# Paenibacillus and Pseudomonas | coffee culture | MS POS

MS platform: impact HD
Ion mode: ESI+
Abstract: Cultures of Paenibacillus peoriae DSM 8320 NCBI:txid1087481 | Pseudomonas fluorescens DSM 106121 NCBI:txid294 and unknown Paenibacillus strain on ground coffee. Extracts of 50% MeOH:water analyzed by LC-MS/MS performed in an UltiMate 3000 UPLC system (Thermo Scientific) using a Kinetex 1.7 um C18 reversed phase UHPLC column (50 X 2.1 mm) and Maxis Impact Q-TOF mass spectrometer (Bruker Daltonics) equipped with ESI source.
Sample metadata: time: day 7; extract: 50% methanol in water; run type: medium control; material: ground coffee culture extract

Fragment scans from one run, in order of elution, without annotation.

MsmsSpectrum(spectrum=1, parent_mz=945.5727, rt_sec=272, peaks=[(320.1454,2),(396.2389,1),(491.2843,2),(517.3354,2),(591.3569,1),(630.4255,2),(632.3049,1),(680.4077,2),(681.4088,1),(832.4859,3),(833.4888,2),(942.5292,1),(943.5172,1),(945.5724,100)])

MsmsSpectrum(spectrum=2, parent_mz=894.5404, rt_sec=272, peaks=[(136.0373,2),(239.1508,2),(320.1470,4),(327.2150,2),(328.2150,2),(352.2472,5),(465.3378,5),(578.4231,2),(584.3431,2),(747.4681,6),(748.4658,2),(892.4186,2),(892.5237,9),(894.5391,100)])

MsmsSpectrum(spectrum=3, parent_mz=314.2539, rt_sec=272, peaks=[(79.0053,29),(81.0209,71),(91.0073,30),(93.0235,39),(95.0399,100),(105.0269,21),(107.0424,36),(109.0590,56),(121.0608,33),(123.0767,29),(133.0640,29),(135.0804,33),(147.0815,36),(279.2145,28)])

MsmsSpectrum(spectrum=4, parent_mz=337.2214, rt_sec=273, peaks=[(80.9834,8),(131.0469,6),(145.0297,7),(152.1087,7),(187.0476,11),(194.0842,9),(212.0831,6),(254.0843,6),(293.0838,5),(309.1999,12),(335.1231,11),(335.1602,6),(335.2243,21),(337.2222,100)])

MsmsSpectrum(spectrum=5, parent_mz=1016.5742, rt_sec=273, peaks=[(406.2262,1),(412.2355,2),(413.2404,2),(483.2759,3),(484.2801,3),(491.2839,2),(513.3097,1),(590.3539,2),(596.3640,1),(597.3694,2),(679.4089,1),(945.5363,1),(1014.5981,2),(1016.5748,100)])

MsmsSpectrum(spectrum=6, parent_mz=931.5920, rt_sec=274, peaks=[(182.0869,1),(295.1828,1),(377.1714,1),(394.2595,1),(424.3102,1),(477.3052,1),(478.3091,1),(577.3799,1),(666.4256,1),(818.5064,3),(819.5060,1),(928.5677,1),(929.5787,5),(931.5930,100)])

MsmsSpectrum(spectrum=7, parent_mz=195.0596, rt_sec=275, peaks=[(83.0119,6),(108.9976,3),(110.0289,23),(123.0030,12),(138.0293,100),(139.0324,6),(195.0599,29)])

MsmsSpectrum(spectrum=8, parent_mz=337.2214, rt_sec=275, peaks=[(80.9843,16),(86.0494,8),(95.0023,8),(152.1091,45),(180.0673,8),(225.0806,9),(227.0930,8),(295.1333,8),(309.1938,12),(311.2216,9),(335.1354,16),(335.1980,8),(335.2291,8),(337.2218,100)])

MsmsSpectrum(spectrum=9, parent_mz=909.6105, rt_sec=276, peaks=[(182.0878,46),(295.1846,82),(311.2171,16),(394.2602,69),(395.2635,17),(477.3019,77),(478.3061,21),(495.3136,50),(576.3744,100),(577.3786,32),(594.3863,34),(665.4252,76),(666.4267,29),(778.5139,14)])

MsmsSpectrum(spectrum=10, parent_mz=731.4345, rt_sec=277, peaks=[(324.1759,1),(394.2247,1),(395.2264,1),(437.2672,1),(505.2598,3),(506.2615,1),(520.3073,1),(572.3416,2),(573.3417,1),(600.3358,1),(618.3478,17),(619.3503,5),(620.3539,1),(731.4357,100)])

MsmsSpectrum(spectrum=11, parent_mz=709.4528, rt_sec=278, peaks=[(72.0294,11),(157.1004,8),(171.0807,6),(183.0829,9),(185.0995,9),(245.1646,5),(254.1293,5),(295.1485,71),(296.1514,12),(366.2270,6),(394.2241,100),(395.2274,24),(465.2653,44),(466.2679,11)])

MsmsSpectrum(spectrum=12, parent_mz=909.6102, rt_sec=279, peaks=[(182.0879,49),(295.1845,83),(394.2604,68),(395.2645,17),(477.3020,83),(478.3046,22),(495.3129,48),(496.3152,13),(576.3745,100),(577.3785,33),(594.3866,35),(665.4252,79),(666.4279,28),(778.5122,16)])
